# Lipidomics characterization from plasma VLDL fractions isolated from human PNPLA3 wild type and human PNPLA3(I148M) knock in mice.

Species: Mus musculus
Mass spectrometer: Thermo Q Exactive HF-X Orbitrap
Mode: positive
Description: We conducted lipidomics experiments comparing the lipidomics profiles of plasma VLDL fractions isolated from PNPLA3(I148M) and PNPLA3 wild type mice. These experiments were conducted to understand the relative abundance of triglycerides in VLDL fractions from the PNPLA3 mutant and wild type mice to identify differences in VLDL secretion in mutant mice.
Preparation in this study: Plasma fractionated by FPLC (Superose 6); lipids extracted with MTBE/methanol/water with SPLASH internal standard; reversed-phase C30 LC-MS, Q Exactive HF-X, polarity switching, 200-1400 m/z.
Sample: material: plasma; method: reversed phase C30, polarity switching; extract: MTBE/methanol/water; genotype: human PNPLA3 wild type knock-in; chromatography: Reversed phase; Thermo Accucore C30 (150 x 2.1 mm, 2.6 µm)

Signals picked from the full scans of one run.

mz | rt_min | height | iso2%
277.2022 | 17.10 | 1.4e5 | -
251.1254 | 17.10 | 1.1e5 | -
552.4782 | 17.12 | 4.2e5 | -
203.1504 | 17.12 | 1.4e5 | -
729.6890 | 17.13 | 3.0e5 | -
381.3406 | 17.13 | 1.3e5 | -
272.9698 | 17.13 | 1.3e5 | -
939.8502 | 17.15 | 4.0e5 | -
961.8326 | 17.15 | 3.6e5 | -
754.6961 | 17.15 | 1.8e5 | -
496.3851 | 17.15 | 1.4e5 | -
256.0870 | 17.15 | 1.2e5 | -
843.7669 | 17.15 | 1.1e5 | -
919.8812 | 17.16 | 1.4e5 | -
1000.9033 | 17.16 | 1.2e5 | -
623.5014 | 17.18 | 2.2e5 | -
716.5525 | 17.18 | 1.1e5 | -
782.6070 | 17.19 | 1.8e5 | -
578.5708 | 17.19 | 1.5e5 | -
246.2428 | 17.19 | 1.2e5 | -
341.1119 | 17.19 | 1.1e5 | -
549.4849 | 17.21 | 1.9e5 | -
421.3519 | 17.21 | 1.6e5 | -
432.2386 | 17.21 | 1.1e5 | -
373.1834 | 17.21 | 1.1e5 | -
453.3983 | 17.22 | 1.6e5 | -
315.1225 | 17.22 | 1.5e5 | -
282.1176 | 17.22 | 1.3e5 | -
222.1349 | 17.22 | 1.3e5 | -
339.2140 | 17.22 | 1.2e5 | -
357.1518 | 17.22 | 1.1e5 | -
268.1022 | 17.25 | 1.8e5 | -
667.6628 | 17.25 | 1.1e5 | -
242.0348 | 17.26 | 1.5e5 | -
264.1812 | 17.26 | 1.2e5 | -
341.1572 | 17.26 | 1.1e5 | -
207.1493 | 17.28 | 1.3e5 | -
281.2336 | 17.29 | 1.1e5 | -
407.3349 | 17.29 | 1.1e5 | -
211.1441 | 17.29 | 1.1e5 | -
